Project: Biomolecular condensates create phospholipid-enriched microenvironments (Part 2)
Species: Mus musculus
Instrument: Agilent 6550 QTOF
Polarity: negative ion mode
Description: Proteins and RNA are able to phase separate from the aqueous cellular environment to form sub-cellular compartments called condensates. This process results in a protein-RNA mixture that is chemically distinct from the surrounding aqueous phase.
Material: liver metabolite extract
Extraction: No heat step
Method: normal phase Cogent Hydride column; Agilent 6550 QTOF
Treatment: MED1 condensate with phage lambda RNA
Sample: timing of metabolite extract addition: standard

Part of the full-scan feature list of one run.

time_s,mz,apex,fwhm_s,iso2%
159,234.923,2.9e5,19,-
159,294.890,1.4e5,17,-
159,145.540,1.2e5,20,-
159,311.902,1.1e5,19,-
159,370.869,8.3e4,14,23
159,246.941,6.7e4,17,-
160,145.039,1.1e6,16,-
160,292.946,3.9e5,18,13
160,172.958,3.3e5,19,-
160,293.892,1.9e5,17,-
160,312.900,8.3e4,18,-
160,154.948,7.3e4,19,-
160,272.994,5.0e4,13,-
161,123.044,2.0e5,21,-
162,210.975,4.9e4,9,-
164,190.966,6.4e4,18,-
165,139.985,7.0e4,18,-
167,175.026,1.2e7,16,1
167,351.052,2.2e5,54,-
167,115.004,1.7e5,17,-
168,87.009,1.5e5,19,-
168,174.017,6.3e4,21,-
169,274.951,2.7e5,19,6
171,256.940,8.8e4,18,-
172,359.043,7.6e4,16,-
175,272.046,7.8e4,19,-
177,273.043,1.9e5,15,-
177,279.000,5.1e4,19,-
178,91.029,5.8e4,28,-
181,89.025,9.8e6,28,-
181,43.018,2.2e5,28,-
181,187.042,1.2e5,15,-
184,288.987,1.2e5,19,-
185,211.002,6.6e4,19,-
186,270.978,1.3e5,19,-
186,195.906,5.7e4,60,-
186,290.020,4.8e4,9,-
187,194.906,3.3e5,60,-
191,144.995,1.1e5,39,-
192,317.051,6.9e4,17,-
196,264.041,2.2e5,15,-
198,333.037,4.7e4,54,-
201,290.018,5.1e4,33,-
205,165.041,1.3e5,15,-
205,233.925,1.2e5,36,-
208,109.992,1.6e5,15,-
208,402.082,1.5e5,14,-
208,234.923,9.3e4,35,-
210,232.926,7.7e5,35,-
210,283.069,1.5e5,21,-
217,459.112,1.3e5,26,-
217,369.061,8.9e4,55,-
218,167.022,4.6e5,35,-
218,303.032,5.3e4,9,-
219,135.031,1.1e5,43,-
220,335.049,6.2e4,24,-
224,535.154,1.1e5,16,-
226,241.012,1.3e5,18,-
226,533.102,4.9e4,15,-
230,267.074,1.1e6,25,-
230,144.067,7.6e4,19,-
231,447.137,5.1e4,17,-
234,103.040,7.9e4,26,-
237,289.283,5.5e4,5,-
239,283.103,5.5e4,19,-
239,221.012,5.0e4,66,-
240,269.088,1.2e5,22,-
241,143.035,6.4e4,44,-
242,215.034,1.5e6,31,30
242,179.057,6.4e5,42,-
242,278.982,4.1e5,36,-
242,329.040,2.3e5,54,-
242,298.990,2.1e5,50,-
242,61.988,1.8e5,38,-
242,113.025,1.7e5,40,-
242,359.120,1.6e5,39,-
242,161.046,9.6e4,41,-
242,119.035,9.1e4,46,-
242,152.997,6.0e4,22,-
242,101.024,5.6e4,41,-
242,317.002,5.1e4,65,-
243,291.153,1.4e6,33,-
243,313.065,1.0e5,56,-
243,367.106,7.5e4,26,-
243,242.052,7.4e4,27,-
244,358.957,7.0e4,28,-
244,71.014,5.4e4,37,-
245,235.070,1.5e5,43,-
245,280.981,1.4e5,52,-
245,279.984,7.5e4,35,-
246,148.992,5.4e4,64,-
253,289.278,5.8e4,50,-
264,195.052,1.6e6,29,2
280,135.030,9.6e4,29,-
282,392.011,2.1e5,184,-
289,393.011,6.8e4,193,-
290,391.009,9.8e5,181,-
290,292.892,1.4e5,36,-
290,310.902,7.3e4,39,-
291,94.994,1.0e5,74,-
293,232.925,5.0e5,57,-
293,194.906,2.1e5,65,-
293,621.130,9.0e4,55,-
294,233.925,8.4e4,41,-
295,234.923,6.5e4,58,-
295,389.014,5.5e4,189,-
296,292.946,7.7e4,57,-
311,125.001,1.7e5,18,-
313,286.061,8.6e6,16,5
313,166.019,9.5e5,14,-
313,573.128,2.6e5,14,12
314,860.195,6.0e4,12,-
315,578.152,1.4e6,16,8
324,145.039,1.6e6,66,-
324,145.540,1.8e5,74,-
325,123.044,2.8e5,75,-
325,158.106,4.7e4,72,-
327,289.282,6.3e4,16,-
328,130.945,1.2e5,138,-
335,115.921,1.9e5,139,-
336,132.924,5.5e4,146,-
338,289.279,6.3e4,11,-
339,100.934,7.8e4,141,-
367,170.991,5.4e4,76,-
374,621.129,8.6e4,73,-
374,289.280,6.6e4,14,-
390,191.020,6.4e4,153,-
391,152.987,1.7e5,9,-
392,138.985,1.0e5,33,-
398,124.008,1.1e6,12,4
398,791.142,1.1e5,14,-
398,249.021,9.8e4,8,-
399,916.156,8.6e4,13,-
399,666.127,6.0e4,15,-
400,416.099,7.0e5,19,7
400,1041.170,4.8e4,10,-
413,152.987,8.6e4,18,-
424,537.134,3.4e5,9,-
424,245.043,1.6e5,10,-
424,135.030,8.5e4,19,-
425,305.045,9.0e4,28,-
432,405.028,6.5e4,54,-
433,112.938,1.2e5,42,-
447,286.061,8.6e4,27,-
447,578.151,8.0e4,27,-
453,335.049,7.4e5,9,-
453,315.042,3.0e5,13,-
454,161.021,5.9e5,10,-
454,117.031,8.3e4,9,-
454,73.041,5.8e4,8,-
468,291.086,2.4e7,365,4
468,247.094,1.6e5,308,-
469,273.073,1.2e5,330,-
476,605.156,6.2e4,116,-
477,621.130,1.2e5,117,-
484,606.075,4.8e5,21,5
492,565.048,3.7e5,27,-
492,164.072,1.3e5,7,-
493,302.534,6.4e4,24,-
495,333.056,1.8e5,6,-
495,625.148,5.8e4,7,-
499,180.067,1.2e5,8,-
501,351.051,2.3e5,44,-
501,369.061,1.7e5,42,-
503,145.039,2.5e5,66,-
504,572.080,4.0e5,15,-
504,560.140,6.5e4,6,-
504,123.044,5.0e4,54,-
507,160.026,1.4e6,8,-
507,116.036,9.0e4,9,-
510,174.041,3.8e5,11,-
512,348.088,7.2e5,6,6
512,190.036,5.0e4,6,-
513,664.118,2.1e5,18,-
513,171.067,1.9e5,10,-
516,133.015,4.4e6,7,1
516,130.088,4.1e5,7,-
516,115.004,1.9e5,8,-
517,236.989,1.3e5,9,-
519,225.008,5.0e4,7,-
521,147.030,5.9e5,7,-
521,129.019,6.8e4,7,-
521,325.034,4.8e4,7,-
522,88.988,1.7e5,17,-
522,288.951,5.3e4,12,-
526,194.906,2.0e5,88,-
527,117.020,1.7e6,10,-
527,272.089,4.8e5,11,-
527,73.029,8.0e4,11,-
527,273.084,7.2e4,6,-
528,130.088,1.9e5,9,-
530,172.026,6.3e4,12,-
531,190.037,1.6e6,11,-
531,176.057,3.1e5,10,-
533,547.820,6.5e4,8,-
534,329.039,9.9e4,48,-
535,231.063,1.2e5,8,-
537,468.130,3.7e5,6,-
537,273.075,6.7e4,10,-
537,535.820,5.3e4,9,-
539,307.115,1.6e5,6,-
541,354.059,5.0e4,5,-
545,558.065,3.1e5,26,6
545,340.046,1.5e5,15,-
546,262.069,1.2e7,14,2
546,218.079,5.6e5,15,-
546,322.035,1.6e5,14,-
546,187.073,1.1e5,16,-
546,525.143,6.1e4,9,-
546,174.089,4.9e4,18,-
547,361.994,2.8e5,12,8
547,816.575,6.2e4,9,-
548,360.036,2.6e6,12,6
548,438.013,7.8e4,15,-
548,420.003,6.7e4,14,-
549,188.057,1.6e6,7,-
549,629.134,1.1e5,13,-
549,287.984,4.7e4,7,-
550,286.024,6.3e4,7,-
555,132.031,3.5e5,11,-
556,389.052,1.3e6,31,7
556,100.934,8.4e4,134,-
556,330.076,7.2e4,6,-
556,132.924,6.7e4,132,-
556,203.068,5.0e4,11,-
556,319.008,4.9e4,9,46
556,60.017,4.7e4,145,-
557,116.072,2.7e5,8,-
557,115.921,2.1e5,136,-
557,116.928,1.7e5,79,-
557,130.945,1.3e5,135,-
557,258.039,5.6e4,7,-
558,376.103,1.9e5,7,5
558,417.073,4.8e4,143,-
559,131.035,6.0e4,8,-
561,98.957,1.2e5,38,-
561,249.056,5.5e4,4,-
562,352.997,4.1e5,10,56
562,356.994,1.5e5,9,14
562,270.926,6.5e4,30,-
563,96.960,2.8e6,38,-
564,468.130,3.4e5,10,8
566,176.935,1.8e5,34,-
566,816.139,7.3e4,8,50
567,174.938,2.4e6,32,-
567,252.915,2.6e5,31,-
567,175.938,1.4e5,33,-
568,695.013,1.0e5,11,82
569,347.004,1.8e6,15,38
569,639.093,1.4e5,12,42
569,350.998,1.1e5,16,-
569,173.997,1.1e5,17,-
570,172.999,2.5e5,17,-
573,172.958,2.5e5,56,-
573,384.960,6.7e4,17,-
574,186.975,4.8e4,55,-
575,59.014,1.9e6,152,-
575,315.042,7.8e5,27,-
575,155.002,2.5e5,138,-
575,558.924,6.9e4,13,55
576,343.996,3.6e5,25,4
576,340.001,3.2e5,20,15
576,310.902,2.8e5,33,-
576,351.050,1.1e5,30,-
576,312.900,4.9e4,34,-
577,335.048,5.0e5,28,-
577,292.892,4.0e5,34,-
577,293.892,8.7e4,16,-
577,370.869,8.6e4,11,23
577,336.899,7.4e4,12,18
577,294.890,6.7e4,34,-
578,232.925,7.7e5,54,-
578,118.051,2.2e5,7,-
578,246.941,1.6e5,53,-
578,292.946,1.5e5,53,15
578,292.021,1.4e5,5,-
578,233.925,1.2e5,54,-
578,234.923,1.1e5,54,-
578,311.902,6.0e4,34,-
579,175.025,1.1e5,5,-
581,351.999,6.0e4,20,-
582,403.067,3.6e5,6,-
582,132.031,2.7e5,10,-
582,513.115,4.9e4,7,-
583,289.116,2.6e5,9,-
583,654.087,7.9e4,17,54
584,305.101,1.7e7,14,-
584,405.025,2.3e5,14,-
584,383.076,1.5e5,13,-
585,404.045,9.9e4,12,-
585,611.205,6.6e4,8,-
588,306.079,1.1e7,8,5
588,613.160,2.0e5,8,14
588,272.089,1.2e5,10,-
588,320.108,8.6e4,10,-
588,152.535,5.4e4,10,-
588,366.044,4.8e4,9,-
589,406.007,9.7e4,8,-
592,261.074,1.9e6,12,-
593,191.020,3.2e6,8,2
593,174.938,3.3e5,15,-
593,111.009,1.5e5,8,-
593,294.994,5.8e4,8,-
594,203.067,5.8e4,9,-
596,146.046,1.1e6,7,-
596,128.035,6.4e4,7,-
598,389.052,3.9e5,8,-
599,391.010,2.6e5,9,-
599,351.050,2.4e5,10,-
599,145.039,1.6e5,9,-
599,369.061,1.6e5,10,-
599,333.040,7.7e4,11,-
599,289.068,6.4e4,7,-
599,357.089,5.1e4,8,-
604,388.067,3.0e5,13,-
604,390.026,3.4e5,11,-
604,350.066,6.6e4,12,-
604,619.162,5.6e4,8,-
606,290.102,2.1e7,12,-
606,581.206,3.4e5,8,-
606,368.077,1.4e5,12,-
606,246.110,1.3e5,11,-
608,338.066,6.7e4,9,-
608,288.122,4.8e4,6,-
609,215.068,5.2e5,7,-
609,88.040,4.5e5,8,-
611,343.021,1.3e5,7,-
611,635.113,1.1e5,8,-
612,344.006,4.4e5,8,-
613,307.079,3.0e5,7,-
613,176.942,5.4e4,5,-
614,351.051,2.6e5,12,-
614,369.061,1.7e5,12,-
615,391.010,3.7e5,10,8
615,389.051,3.1e5,10,28
615,636.098,1.3e5,7,-
615,333.040,8.7e4,13,-
615,433.012,4.8e4,5,-
617,621.130,5.3e4,8,-
625,605.145,7.2e5,6,21
625,313.054,4.3e5,5,19
625,145.061,8.7e4,12,-
633,954.193,2.2e5,9,-
634,323.029,1.1e5,10,-
634,662.102,9.2e4,9,-
634,540.054,6.5e4,9,-
635,615.119,2.2e5,10,-
637,391.009,3.1e5,13,-
637,262.069,6.6e4,13,-
638,351.051,2.2e5,13,-
638,305.100,1.7e5,14,-
638,369.061,1.5e5,13,-
638,115.921,9.7e4,13,-
638,172.958,6.4e4,12,-
638,130.944,5.6e4,10,-
638,232.925,5.2e4,7,-
639,123.044,5.5e4,35,-
650,329.031,6.7e4,14,-
655,291.087,2.5e7,754,-
662,292.088,8.5e6,74,2
662,247.094,2.8e5,75,-
662,145.039,2.8e5,15,-
662,123.044,6.7e4,15,-
663,273.073,2.1e5,91,-
665,913.212,3.0e5,6,-
665,164.012,6.2e4,8,-
666,621.122,2.1e5,8,-
667,329.031,1.3e5,14,-
667,855.205,6.0e4,5,-
667,238.892,4.7e4,12,-
669,215.068,3.7e5,8,-
669,233.079,3.4e5,8,-
671,463.098,6.3e5,9,-
671,171.007,1.7e5,8,-
671,333.040,9.5e4,30,-
671,581.124,5.9e4,11,-
672,487.043,1.6e5,9,-
673,459.066,7.5e4,9,-
676,638.147,4.5e5,9,6
676,346.056,2.9e5,9,-
681,351.050,1.6e5,24,-
682,369.061,1.1e5,24,-
683,391.009,2.1e5,27,-
685,315.042,8.8e4,26,-
685,115.921,7.7e4,32,-
686,551.113,2.2e5,11,-
686,259.023,8.9e4,11,-
691,202.946,9.2e4,14,-
692,611.145,4.3e5,9,12
692,305.070,1.5e5,9,-
692,431.017,5.4e4,11,-
694,389.054,7.5e4,24,-
694,232.925,6.7e4,27,-
695,248.974,4.4e5,254,-
695,521.102,7.2e4,7,-
698,426.022,1.0e5,9,-
698,214.049,8.6e4,8,-
699,96.976,9.8e4,51,-
699,234.921,9.8e4,27,-
699,156.998,6.8e4,64,-
